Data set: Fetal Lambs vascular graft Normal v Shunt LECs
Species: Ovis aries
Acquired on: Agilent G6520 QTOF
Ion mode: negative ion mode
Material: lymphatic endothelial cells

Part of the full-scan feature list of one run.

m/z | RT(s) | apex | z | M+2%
544.961 | 1958 | 1.0e3 | - | -
223.025 | 1958 | 8.5e2 | - | -
496.883 | 1958 | 8.1e2 | - | -
410.854 | 1960 | 1.6e3 | - | -
416.806 | 1960 | 8.5e2 | - | -
276.950 | 1961 | 1.3e3 | - | -
194.935 | 1961 | 1.3e3 | - | -
177.039 | 1961 | 9.3e2 | - | -
293.187 | 1962 | 1.2e3 | - | -
158.918 | 1962 | 1.0e3 | - | -
424.840 | 1962 | 9.9e2 | - | -
402.978 | 1962 | 9.6e2 | - | -
130.993 | 1962 | 9.5e2 | - | -
498.880 | 1962 | 8.1e2 | - | -
486.940 | 1963 | 8.8e2 | - | -
253.027 | 1963 | 8.5e2 | - | -
408.864 | 1964 | 1.2e3 | - | -
174.956 | 1964 | 9.5e2 | - | -
297.242 | 1964 | 8.5e2 | - | -
420.869 | 1965 | 7.9e2 | - | -
339.202 | 1966 | 1.0e3 | - | -
323.004 | 1966 | 8.2e2 | - | -
470.886 | 1967 | 8.7e2 | - | -
182.964 | 1968 | 1.2e3 | - | -
440.853 | 1968 | 9.6e2 | - | -
220.927 | 1969 | 9.5e2 | - | -
243.967 | 1971 | 1.4e3 | - | -
136.872 | 1972 | 8.9e2 | - | -
422.850 | 1972 | 8.8e2 | - | -
121.037 | 1973 | 1.3e3 | - | -
484.935 | 1974 | 1.0e3 | - | -
187.008 | 1974 | 9.5e2 | - | -
256.898 | 1975 | 1.2e3 | - | -
1008.028 | 1975 | 1.1e3 | - | -
235.182 | 1975 | 1.1e3 | - | -
216.924 | 1976 | 1.3e3 | - | -
218.924 | 1976 | 1.2e3 | - | -
209.004 | 1976 | 8.3e2 | - | -
249.152 | 1976 | 8.1e2 | - | -
235.180 | 1977 | 1.3e3 | - | -
323.011 | 1977 | 9.3e2 | - | -
293.182 | 1978 | 1.4e3 | - | -
196.881 | 1978 | 1.1e3 | - | -
468.892 | 1978 | 1.0e3 | - | -
254.900 | 1979 | 1.5e3 | - | -
249.974 | 1980 | 9.3e2 | - | -
171.102 | 1980 | 9.1e2 | - | -
414.829 | 1980 | 9.0e2 | - | -
253.030 | 1980 | 8.0e2 | - | -
436.861 | 1981 | 1.6e3 | 1 | -
269.246 | 1981 | 9.2e2 | - | -
174.954 | 1982 | 9.1e2 | - | -
186.968 | 1982 | 8.1e2 | - | -
295.227 | 1983 | 1.0e3 | - | -
420.876 | 1983 | 8.2e2 | - | -
398.845 | 1983 | 8.2e2 | - | -
258.919 | 1984 | 1.3e3 | - | -
422.848 | 1984 | 8.0e2 | - | -
544.965 | 1984 | 7.8e2 | - | -
408.859 | 1986 | 1.4e3 | - | -
292.891 | 1986 | 1.4e3 | - | -
230.987 | 1986 | 9.3e2 | - | -
199.171 | 1987 | 1.6e3 | - | -
691.974 | 1987 | 1.1e3 | - | -
438.864 | 1987 | 9.9e2 | - | -
181.004 | 1987 | 9.7e2 | - | -
412.841 | 1988 | 1.2e3 | - | -
277.203 | 1988 | 9.3e2 | - | -
161.002 | 1988 | 8.5e2 | - | -
278.943 | 1990 | 1.4e3 | - | -
138.019 | 1990 | 9.9e2 | - | -
339.198 | 1990 | 9.1e2 | - | -
230.984 | 1990 | 8.1e2 | - | -
249.149 | 1990 | 7.7e2 | - | -
293.188 | 1991 | 1.1e3 | - | -
440.853 | 1991 | 1.1e3 | - | -
172.832 | 1991 | 8.2e2 | - | -
301.217 | 1991 | 7.8e2 | - | -
330.981 | 1991 | 7.8e2 | - | -
222.028 | 1992 | 9.8e2 | - | -
173.956 | 1992 | 9.2e2 | - | -
424.839 | 1992 | 8.2e2 | - | -
177.039 | 1992 | 7.8e2 | - | -
352.852 | 1993 | 8.3e2 | - | -
194.886 | 1994 | 1.5e3 | - | -
406.864 | 1994 | 1.1e3 | - | -
445.194 | 1994 | 1.1e3 | - | -
202.029 | 1994 | 8.2e2 | - | -
396.855 | 1995 | 1.0e3 | - | -
277.200 | 1995 | 8.5e2 | - | -
216.925 | 1996 | 1.2e3 | - | -
181.003 | 1996 | 1.0e3 | - | -
365.012 | 1996 | 8.0e2 | - | -
176.927 | 1996 | 7.9e2 | - | -
438.855 | 1997 | 1.3e3 | - | -
121.034 | 1998 | 1.5e3 | - | -
280.977 | 1999 | 9.7e2 | - | -
247.053 | 1999 | 9.5e2 | - | -
160.915 | 2000 | 8.0e2 | - | -
284.267 | 2001 | 1.5e3 | - | -
